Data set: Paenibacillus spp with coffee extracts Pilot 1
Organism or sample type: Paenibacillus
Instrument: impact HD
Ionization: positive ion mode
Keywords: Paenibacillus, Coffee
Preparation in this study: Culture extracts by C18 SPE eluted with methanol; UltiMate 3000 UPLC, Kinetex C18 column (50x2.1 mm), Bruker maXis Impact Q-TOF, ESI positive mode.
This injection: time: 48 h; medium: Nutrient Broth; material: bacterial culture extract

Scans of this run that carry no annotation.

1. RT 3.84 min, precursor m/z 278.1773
peak_list <- data.frame(mz = c(84.0500, 91.0241, 92.0274, 103.0255, 105.0415, 106.0452, 115.0272, 117.0432, 118.0468, 128.0369, 129.0442, 141.0459, 153.0479, 155.0630, 156.0663, 178.0572, 179.0646, 180.0684, 190.0584, 191.0663, 192.0719, 193.0807, 202.0593, 203.0672, 204.0746, 205.0825, 206.0869, 207.0970, 216.0764, 217.0837, 218.0917, 219.0953, 231.1009, 233.1161, 234.1199, 278.1767),
  height = c(5, 47, 4, 6, 49, 5, 16, 59, 6, 5, 22, 10, 4, 34, 4, 28, 34, 5, 8, 100, 25, 14, 4, 37, 34, 48, 8, 4, 4, 14, 62, 11, 4, 60, 10, 23))

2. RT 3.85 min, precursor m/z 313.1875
peak_list <- data.frame(mz = c(84.0492, 86.0647, 110.0436, 129.0778, 271.1376, 272.1420, 313.1873),
  height = c(1, 1, 2, 1, 17, 2, 100))

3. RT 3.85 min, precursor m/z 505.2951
peak_list <- data.frame(mz = c(70.0315, 84.0497, 86.0657, 110.0436, 116.0432, 120.0537, 129.0769, 136.0531, 217.1171, 226.1381, 231.1083, 273.1526, 331.1643, 331.2000, 371.1974, 389.2063, 389.2422, 429.2397, 429.2746, 433.2677, 447.2879, 448.2904, 449.2928, 503.2813, 505.2948),
  height = c(1, 1, 1, 1, 1, 1, 1, 1, 1, 1, 1, 1, 1, 1, 1, 1, 2, 1, 1, 1, 22, 6, 1, 2, 100))

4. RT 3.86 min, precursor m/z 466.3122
peak_list <- data.frame(mz = c(86.0659, 107.0579, 110.0436, 129.0763, 133.0750, 143.0609, 145.0776, 147.0936, 157.0791, 158.0583, 159.0949, 169.0803, 173.1144, 183.0985, 185.1150, 199.1299, 209.1142, 210.1182, 211.1297, 213.1458, 214.1510, 225.1452, 227.1269, 227.1615, 228.1288, 229.1420, 237.1491, 241.1434, 293.2130, 295.2293, 319.2313, 320.2344, 337.2431, 338.2484, 412.2769, 413.2829),
  height = c(11, 12, 32, 22, 13, 10, 16, 13, 17, 33, 18, 12, 9, 11, 15, 31, 38, 11, 20, 32, 10, 18, 40, 20, 12, 10, 12, 10, 13, 10, 48, 12, 91, 29, 100, 36))

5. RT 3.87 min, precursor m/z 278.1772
peak_list <- data.frame(mz = c(84.0499, 91.0240, 92.0271, 103.0248, 105.0415, 106.0451, 115.0271, 117.0430, 118.0459, 128.0361, 129.0439, 130.0481, 141.0457, 153.0467, 155.0626, 156.0673, 178.0570, 179.0650, 180.0681, 190.0579, 191.0659, 192.0715, 193.0813, 202.0599, 203.0672, 204.0743, 205.0822, 206.0862, 207.0986, 216.0760, 217.0846, 218.0913, 219.0954, 233.1160, 234.1192, 278.1768),
  height = c(9, 44, 5, 7, 55, 6, 16, 65, 6, 6, 24, 4, 9, 6, 39, 6, 27, 32, 4, 7, 100, 27, 15, 6, 39, 37, 51, 9, 4, 4, 14, 60, 11, 50, 7, 19))

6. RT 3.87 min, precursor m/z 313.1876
peak_list <- data.frame(mz = c(70.0313, 84.0488, 86.0645, 110.0434, 120.0528, 129.0767, 156.0556, 271.1374, 272.1399, 313.1870),
  height = c(1, 1, 1, 2, 1, 1, 1, 16, 2, 100))

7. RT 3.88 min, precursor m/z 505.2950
peak_list <- data.frame(mz = c(70.0316, 84.0490, 86.0650, 104.0249, 110.0433, 115.0588, 116.0446, 119.0216, 120.0541, 127.0635, 129.0770, 130.0425, 133.0609, 136.0509, 155.0647, 156.0567, 175.0678, 183.1277, 211.1242, 217.1139, 226.1377, 227.0832, 231.1091, 266.1451, 331.1604, 331.1985, 371.1957, 389.2090, 389.2418, 445.2716, 446.2724, 447.2872, 448.2904, 449.2913, 503.2789, 505.2949),
  height = c(3, 1, 2, 1, 4, 1, 2, 1, 2, 1, 4, 1, 1, 2, 1, 1, 2, 1, 1, 1, 1, 1, 2, 1, 1, 1, 1, 1, 2, 7, 2, 26, 7, 1, 31, 100))

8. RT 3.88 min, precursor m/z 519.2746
peak_list <- data.frame(mz = c(70.0320, 84.0493, 110.0433, 120.0536, 129.0768, 136.0506, 156.0539, 183.1290, 211.1259, 331.1612, 389.2439, 390.2474, 447.2516, 448.2552, 449.2566, 461.2657, 462.2732, 517.2935, 519.2744),
  height = c(3, 3, 7, 5, 7, 4, 3, 3, 2, 2, 23, 3, 99, 26, 5, 11, 4, 2, 100))

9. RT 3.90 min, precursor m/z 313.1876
peak_list <- data.frame(mz = c(70.0321, 84.0144, 84.0494, 86.0657, 91.0250, 95.0313, 98.9475, 99.9925, 102.0267, 103.0236, 109.0749, 110.0438, 112.0603, 112.9629, 115.0609, 120.0548, 127.0607, 129.0769, 130.0388, 134.9708, 138.0425, 140.0589, 153.0848, 154.0425, 155.0618, 156.0524, 157.0763, 166.0393, 167.0722, 179.0980, 179.1149, 186.1073, 231.1078, 271.1381, 272.1393, 313.1875),
  height = c(2, 1, 2, 2, 1, 1, 1, 1, 1, 1, 1, 10, 1, 1, 1, 2, 1, 4, 1, 1, 1, 1, 1, 2, 1, 1, 1, 1, 1, 1, 1, 1, 1, 16, 1, 100))

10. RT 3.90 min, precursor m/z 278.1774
peak_list <- data.frame(mz = c(70.0309, 84.0494, 91.0240, 98.9461, 103.0258, 105.0410, 110.0446, 115.0277, 117.0430, 118.0456, 120.0560, 129.0440, 129.0787, 141.0463, 153.0464, 155.0627, 165.0476, 178.0565, 179.0652, 180.0664, 190.0563, 191.0663, 192.0712, 193.0806, 203.0679, 204.0744, 205.0594, 205.0840, 206.0849, 217.0840, 218.0914, 219.0927, 231.1093, 233.1153, 234.1206, 278.1776),
  height = c(12, 17, 58, 14, 9, 61, 19, 11, 56, 7, 7, 18, 6, 14, 6, 35, 5, 26, 27, 6, 7, 100, 30, 15, 42, 38, 6, 51, 7, 21, 85, 10, 12, 66, 8, 25))

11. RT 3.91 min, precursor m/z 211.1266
peak_list <- data.frame(mz = c(70.0311, 72.0130, 81.0140, 83.0287, 84.0486, 86.0646, 93.0158, 95.0310, 96.0515, 98.0302, 110.0431, 111.0456, 111.9999, 112.0485, 114.0632, 115.0608, 123.0318, 127.0609, 132.9339, 137.0356, 138.1038, 142.0415, 152.0465, 153.0453, 154.0508, 155.0555, 155.1307, 156.0546, 162.0814, 166.0988, 183.1277, 195.0665, 211.1254),
  height = c(38, 6, 9, 14, 5, 16, 34, 5, 4, 33, 100, 5, 4, 3, 18, 5, 4, 7, 7, 3, 51, 4, 5, 7, 55, 7, 7, 18, 5, 5, 8, 4, 34))

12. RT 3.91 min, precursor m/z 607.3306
peak_list <- data.frame(mz = c(70.0321, 72.0473, 80.0226, 84.0515, 86.0651, 89.0308, 102.0369, 110.0436, 120.0552, 129.0767, 133.0600, 136.0507, 144.0533, 155.0611, 158.0685, 159.0659, 177.0929, 183.1298, 195.0669, 211.1251, 215.1226, 217.1154, 227.1591, 229.1388, 267.1295, 303.1325, 361.1760, 477.2985, 535.3077, 536.3116, 537.3120, 549.3231, 550.3315, 605.3142, 605.3643, 607.3308),
  height = c(3, 1, 2, 1, 4, 2, 1, 5, 3, 5, 4, 2, 2, 2, 1, 2, 2, 4, 2, 2, 1, 2, 1, 3, 1, 1, 2, 3, 34, 10, 2, 6, 3, 2, 1, 100))

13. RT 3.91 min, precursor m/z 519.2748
peak_list <- data.frame(mz = c(70.0312, 84.0496, 86.0284, 86.0658, 110.0435, 115.0588, 120.0551, 126.0294, 129.0769, 130.0809, 136.0516, 137.0533, 138.0435, 159.0690, 170.0408, 171.0532, 173.1086, 175.0978, 183.1292, 185.0533, 195.0662, 197.0857, 197.1087, 207.0988, 211.1270, 214.1606, 231.1046, 244.1474, 385.2098, 389.2397, 447.2510, 448.2538, 461.2625, 503.3067, 517.2588, 517.2925),
  height = c(21, 16, 8, 19, 34, 11, 29, 6, 33, 6, 16, 6, 7, 7, 9, 6, 6, 8, 14, 7, 10, 8, 7, 6, 13, 7, 8, 6, 6, 31, 100, 31, 8, 6, 11, 14))

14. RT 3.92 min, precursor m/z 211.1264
peak_list <- data.frame(mz = c(68.0160, 70.0317, 80.0179, 81.0141, 82.0213, 82.0305, 83.0294, 84.0480, 86.0656, 93.0147, 95.0315, 98.0305, 98.9513, 110.0433, 111.9986, 112.0588, 114.0647, 116.0444, 121.0534, 125.0455, 127.0619, 137.0467, 138.1029, 141.0815, 150.0807, 152.0470, 153.0406, 154.0500, 155.0533, 155.1302, 156.0537, 162.0804, 169.0518, 169.0733, 183.1283, 211.1265),
  height = c(4, 62, 5, 4, 6, 7, 13, 5, 14, 22, 13, 43, 5, 100, 4, 5, 19, 4, 3, 5, 5, 3, 32, 3, 4, 6, 7, 42, 3, 7, 16, 10, 4, 7, 17, 29))

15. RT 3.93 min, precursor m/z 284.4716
peak_list <- data.frame(mz = c(70.0314, 83.0286, 84.0488, 86.0646, 93.0159, 95.0300, 110.0437, 111.0463, 112.0583, 115.0590, 120.0544, 129.0782, 152.0499, 156.0548, 157.0590, 159.0694, 162.0805, 166.0410, 167.0390, 167.0757, 169.0773, 176.0950, 185.0519, 185.0857, 207.1073, 211.1007, 212.1025, 213.0466, 217.0913, 228.1280, 231.1075, 232.1111, 235.1029, 236.1075, 238.0815, 249.1335),
  height = c(17, 9, 8, 5, 7, 5, 100, 8, 7, 10, 9, 5, 7, 48, 4, 4, 10, 5, 12, 4, 6, 4, 11, 12, 9, 63, 8, 4, 6, 19, 5, 4, 30, 5, 7, 9))

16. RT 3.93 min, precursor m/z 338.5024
peak_list <- data.frame(mz = c(70.0318, 84.0502, 86.0647, 98.9454, 110.0437, 111.0472, 115.0590, 120.0533, 129.0756, 130.0603, 130.0809, 139.0994, 147.0898, 155.0687, 157.0818, 167.0950, 168.0924, 183.1277, 195.0630, 211.1357, 212.1262, 217.1163, 218.1182, 226.1077, 226.1384, 231.1065, 235.1019, 240.1151, 244.1507, 245.1146, 245.1505, 248.1354, 254.1403, 266.1454, 274.9602, 292.9735),
  height = c(23, 27, 12, 8, 100, 7, 7, 28, 30, 16, 7, 5, 19, 7, 6, 5, 6, 8, 7, 5, 5, 12, 5, 10, 7, 9, 7, 5, 38, 7, 8, 5, 5, 9, 10, 8))

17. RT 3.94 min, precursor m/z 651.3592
peak_list <- data.frame(mz = c(70.0328, 72.9947, 84.0488, 86.0655, 89.0284, 102.0368, 110.0424, 116.0467, 120.0539, 129.0774, 131.0465, 133.0631, 136.0524, 143.0952, 147.0912, 177.0896, 183.1284, 197.1090, 200.1211, 211.1264, 227.0912, 229.1404, 235.0907, 277.0773, 286.1396, 347.1617, 361.1728, 521.2267, 579.3321, 580.3445, 581.3296, 593.3523, 594.3660, 613.3417, 649.8018, 651.3572),
  height = c(3, 2, 2, 4, 3, 2, 4, 2, 3, 4, 2, 3, 2, 1, 1, 2, 3, 1, 1, 3, 2, 2, 1, 1, 2, 2, 2, 2, 28, 5, 2, 2, 1, 1, 3, 100))

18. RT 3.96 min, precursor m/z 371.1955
peak_list <- data.frame(mz = c(70.0318, 84.0144, 84.0485, 86.0288, 86.0640, 103.0254, 110.0427, 112.0573, 115.0588, 120.0532, 129.0772, 130.0386, 130.9777, 132.0195, 136.0505, 138.0395, 154.1379, 155.0601, 156.0579, 176.0986, 195.0639, 195.0928, 229.0476, 231.1064, 252.9576, 270.2243, 271.1360, 272.1407, 295.1881, 313.1125, 313.1875, 314.1902, 327.1116, 329.1470, 330.1498, 371.1955),
  height = c(2, 1, 2, 1, 1, 1, 5, 1, 1, 1, 2, 1, 1, 1, 1, 1, 1, 1, 1, 1, 1, 1, 1, 1, 1, 1, 3, 1, 1, 1, 26, 5, 1, 15, 3, 100))

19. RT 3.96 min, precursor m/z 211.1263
peak_list <- data.frame(mz = c(70.0312, 72.0116, 81.0130, 83.0291, 86.0657, 93.0137, 95.0295, 97.0461, 98.0300, 110.0437, 112.0587, 114.0639, 115.0597, 122.0461, 127.0605, 134.0386, 137.0446, 138.1036, 139.1011, 149.0832, 151.0649, 152.0495, 153.0477, 154.0497, 155.1328, 156.0582, 162.0816, 166.1029, 183.1281, 194.0986, 207.1064, 211.1258),
  height = c(48, 8, 5, 16, 10, 7, 7, 5, 35, 100, 3, 15, 5, 3, 8, 4, 7, 34, 4, 3, 3, 5, 5, 35, 5, 9, 10, 5, 14, 3, 3, 48))

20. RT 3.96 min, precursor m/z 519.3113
peak_list <- data.frame(mz = c(447.2875, 448.2910, 449.2957, 519.3105),
  height = c(98, 26, 4, 100))

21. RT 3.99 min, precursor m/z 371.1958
peak_list <- data.frame(mz = c(70.0311, 84.0137, 84.0498, 86.0653, 95.0316, 110.0437, 112.0577, 113.0443, 120.0545, 120.9516, 129.0761, 130.0382, 130.0800, 136.0500, 143.0587, 148.9904, 157.0829, 158.0695, 166.0370, 176.0955, 195.0685, 197.0835, 201.1050, 207.1030, 209.0824, 229.1360, 231.1068, 266.1462, 271.1377, 273.1180, 295.1751, 313.1871, 314.1896, 329.1460, 330.1461, 371.1956),
  height = c(3, 1, 6, 1, 1, 8, 1, 1, 6, 1, 5, 1, 1, 3, 1, 1, 1, 1, 1, 1, 3, 1, 1, 1, 1, 2, 2, 1, 5, 1, 1, 32, 5, 13, 2, 100))

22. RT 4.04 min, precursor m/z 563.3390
peak_list <- data.frame(mz = c(110.0439, 129.0760, 331.1995, 371.1965, 389.2452, 429.2385, 447.2878, 487.2800, 491.3159, 492.3200, 505.3315, 506.3339, 507.3385, 561.3165, 563.3384),
  height = c(1, 1, 1, 1, 1, 1, 1, 1, 3, 1, 11, 3, 1, 1, 100))

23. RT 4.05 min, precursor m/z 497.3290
peak_list <- data.frame(mz = c(84.0494, 86.0292, 86.0655, 89.0297, 103.0125, 103.0461, 110.0435, 112.0624, 115.0476, 115.0624, 116.0468, 117.0626, 120.0527, 129.0774, 131.0451, 132.0497, 133.0598, 136.0509, 156.0531, 157.1005, 173.0724, 175.1109, 183.1283, 186.1091, 189.0977, 195.0684, 223.1001, 235.0986, 236.0956, 244.1307, 266.1089, 288.0995, 333.1708, 445.2748, 448.2201, 495.2653),
  height = c(12, 10, 22, 9, 11, 35, 33, 8, 8, 8, 8, 19, 33, 24, 100, 13, 12, 21, 8, 11, 8, 8, 8, 7, 7, 13, 7, 7, 8, 10, 8, 8, 7, 8, 8, 18))

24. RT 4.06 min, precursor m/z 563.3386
peak_list <- data.frame(mz = c(110.0437, 331.1994, 371.1956, 389.2063, 389.2425, 429.2422, 447.2888, 487.2826, 491.3162, 505.3326, 506.3357, 507.3390, 561.3181, 563.3383),
  height = c(1, 1, 1, 1, 1, 1, 1, 1, 1, 15, 4, 1, 1, 100))

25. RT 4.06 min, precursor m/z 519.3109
peak_list <- data.frame(mz = c(110.0429, 445.2720, 446.2750, 447.2877, 448.2895, 449.2967, 517.2953, 519.3102),
  height = c(2, 100, 20, 49, 14, 2, 82, 39))

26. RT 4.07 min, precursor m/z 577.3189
peak_list <- data.frame(mz = c(86.0650, 110.0434, 129.0776, 136.0505, 331.1629, 389.2048, 447.2876, 448.2911, 505.2949, 506.2991, 507.3009, 519.3106, 520.3138, 575.3005, 577.3185),
  height = c(1, 1, 2, 2, 1, 1, 8, 2, 56, 15, 3, 7, 2, 1, 100))

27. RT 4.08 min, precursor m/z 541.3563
peak_list <- data.frame(mz = c(70.0309, 84.0494, 86.0665, 89.0301, 110.0437, 112.0596, 115.0594, 117.0277, 117.0640, 118.0303, 120.0545, 127.0605, 129.0768, 132.0572, 135.0409, 136.0516, 143.0934, 155.0581, 156.0558, 167.0667, 171.0515, 175.0753, 175.0961, 183.1294, 195.0689, 207.1063, 211.1313, 217.1149, 227.0937, 229.1377, 268.1271, 361.1913, 371.1169, 489.2966, 539.2758, 539.7866),
  height = c(7, 8, 11, 6, 24, 6, 8, 78, 9, 6, 18, 7, 13, 4, 4, 10, 5, 6, 7, 4, 6, 8, 6, 10, 13, 4, 8, 5, 4, 5, 5, 5, 7, 8, 100, 12))

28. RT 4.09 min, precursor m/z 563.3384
peak_list <- data.frame(mz = c(70.0315, 86.0648, 110.0430, 120.0535, 129.0768, 273.1550, 331.2026, 371.1133, 371.1971, 389.2061, 389.2419, 429.2413, 447.2854, 489.2963, 503.3159, 505.3321, 506.3329, 507.3401, 561.3206, 563.3376),
  height = c(1, 1, 2, 1, 1, 1, 1, 1, 1, 1, 1, 1, 1, 1, 1, 16, 4, 1, 9, 100))

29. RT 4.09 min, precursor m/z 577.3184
peak_list <- data.frame(mz = c(70.0319, 110.0428, 116.0436, 120.0548, 129.0757, 131.0448, 133.0613, 136.0515, 155.0578, 183.1290, 331.1586, 389.2098, 447.2878, 448.2873, 505.2952, 506.3001, 507.3025, 519.3112, 520.3198, 543.3068, 543.8030, 575.2657, 575.3077, 575.8038, 577.3178),
  height = c(2, 3, 1, 3, 3, 1, 1, 2, 1, 1, 2, 2, 11, 3, 56, 17, 3, 7, 2, 2, 1, 2, 2, 1, 100))

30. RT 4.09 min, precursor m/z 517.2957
peak_list <- data.frame(mz = c(84.0492, 110.0434, 129.0769, 254.1959, 445.2721, 446.2753, 447.2852, 448.2904, 517.2951),
  height = c(2, 4, 3, 3, 100, 27, 20, 5, 79))

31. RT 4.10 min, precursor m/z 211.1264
peak_list <- data.frame(mz = c(70.0319, 81.0135, 82.0322, 83.0293, 84.0498, 86.0658, 93.0150, 95.0331, 98.0300, 110.0434, 111.0476, 111.9983, 112.0589, 114.0316, 114.0639, 115.0609, 126.0616, 134.0383, 135.0676, 137.0464, 138.0439, 138.1027, 140.0568, 151.0410, 153.0423, 154.0499, 155.1310, 156.0568, 162.0809, 167.0398, 169.0540, 170.0584, 183.1274, 193.0565, 194.0598, 211.1269),
  height = c(49, 6, 6, 15, 10, 23, 21, 6, 50, 100, 11, 8, 6, 6, 21, 10, 6, 7, 7, 13, 8, 60, 6, 6, 9, 62, 8, 20, 11, 14, 79, 6, 28, 60, 9, 28))

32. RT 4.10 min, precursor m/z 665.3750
peak_list <- data.frame(mz = c(70.0328, 86.0669, 103.0137, 110.0431, 120.0516, 129.0762, 131.0443, 133.0616, 136.0521, 159.0677, 183.1287, 195.0713, 211.1264, 212.0880, 227.0939, 229.1372, 244.1160, 339.1967, 361.1760, 391.1639, 419.2191, 477.2710, 479.2488, 585.3094, 593.2806, 593.3506, 594.3549, 595.3542, 607.3650, 618.8182, 623.3613, 627.3052, 663.3165, 663.3921, 663.8160, 665.3771),
  height = c(1, 2, 1, 2, 2, 3, 1, 2, 2, 1, 1, 2, 1, 1, 1, 2, 1, 1, 2, 1, 1, 1, 1, 1, 1, 21, 6, 1, 3, 1, 2, 1, 4, 1, 3, 100))

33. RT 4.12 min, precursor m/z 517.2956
peak_list <- data.frame(mz = c(70.0310, 84.0122, 84.0505, 86.0666, 110.0435, 112.0595, 120.0546, 127.0594, 129.0750, 132.0762, 136.0505, 143.0563, 155.0603, 156.0556, 159.0683, 169.1112, 171.0570, 195.0674, 371.2296, 445.2718, 446.2751, 447.2870, 448.2926, 503.3222, 517.2963),
  height = c(2, 2, 6, 6, 9, 4, 7, 4, 7, 2, 3, 3, 3, 3, 3, 3, 3, 3, 4, 100, 30, 24, 4, 4, 80))

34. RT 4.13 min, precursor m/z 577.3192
peak_list <- data.frame(mz = c(70.0331, 84.0500, 86.0675, 110.0433, 117.0283, 120.0549, 127.0605, 129.0761, 133.0618, 136.0518, 155.0593, 156.0561, 169.0752, 171.0526, 171.0906, 173.1017, 183.1290, 209.0840, 211.1265, 223.1387, 226.1080, 227.1031, 266.1479, 268.1131, 295.0996, 447.2516, 447.2878, 448.2882, 505.2950, 506.2988, 506.3302, 519.3030, 543.3184, 575.2603, 575.3111, 575.7710),
  height = c(12, 17, 13, 43, 13, 40, 12, 43, 14, 21, 19, 13, 18, 13, 12, 11, 19, 13, 14, 17, 13, 11, 11, 12, 15, 13, 17, 16, 100, 33, 25, 16, 11, 20, 19, 15))

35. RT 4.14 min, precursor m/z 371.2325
peak_list <- data.frame(mz = c(329.1832, 330.1869, 331.1884, 355.2531, 371.2321),
  height = c(17, 4, 1, 1, 100))

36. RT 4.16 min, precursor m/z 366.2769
peak_list <- data.frame(mz = c(70.0320, 84.0503, 86.0655, 91.0238, 98.9466, 110.0433, 111.0447, 112.0585, 115.0577, 118.0382, 120.0543, 121.0560, 129.0775, 130.0368, 136.0490, 157.0958, 160.0717, 171.0600, 175.1012, 181.0763, 183.0965, 185.0514, 185.0790, 188.1229, 190.0411, 191.0964, 197.0827, 211.1268, 242.1812, 254.1435, 268.1584, 296.1834, 303.1103, 329.1837, 348.1460),
  height = c(21, 14, 9, 5, 11, 43, 5, 7, 5, 8, 26, 7, 30, 6, 7, 10, 5, 5, 7, 6, 5, 5, 5, 8, 5, 5, 5, 11, 5, 7, 6, 5, 6, 100, 5))

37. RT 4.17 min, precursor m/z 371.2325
peak_list <- data.frame(mz = c(329.1834, 330.1862, 331.1869, 371.2321),
  height = c(16, 3, 1, 100))

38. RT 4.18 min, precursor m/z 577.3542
peak_list <- data.frame(mz = c(447.2904, 505.3326, 506.3351, 507.3384, 577.3545),
  height = c(1, 55, 17, 3, 100))

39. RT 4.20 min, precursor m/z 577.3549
peak_list <- data.frame(mz = c(505.3318, 506.3350, 507.3382, 577.3544),
  height = c(59, 17, 3, 100))

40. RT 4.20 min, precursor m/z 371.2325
peak_list <- data.frame(mz = c(84.0490, 110.0431, 120.0543, 159.0705, 273.1507, 329.1833, 330.1855, 371.2318),
  height = c(1, 1, 1, 1, 1, 16, 4, 100))
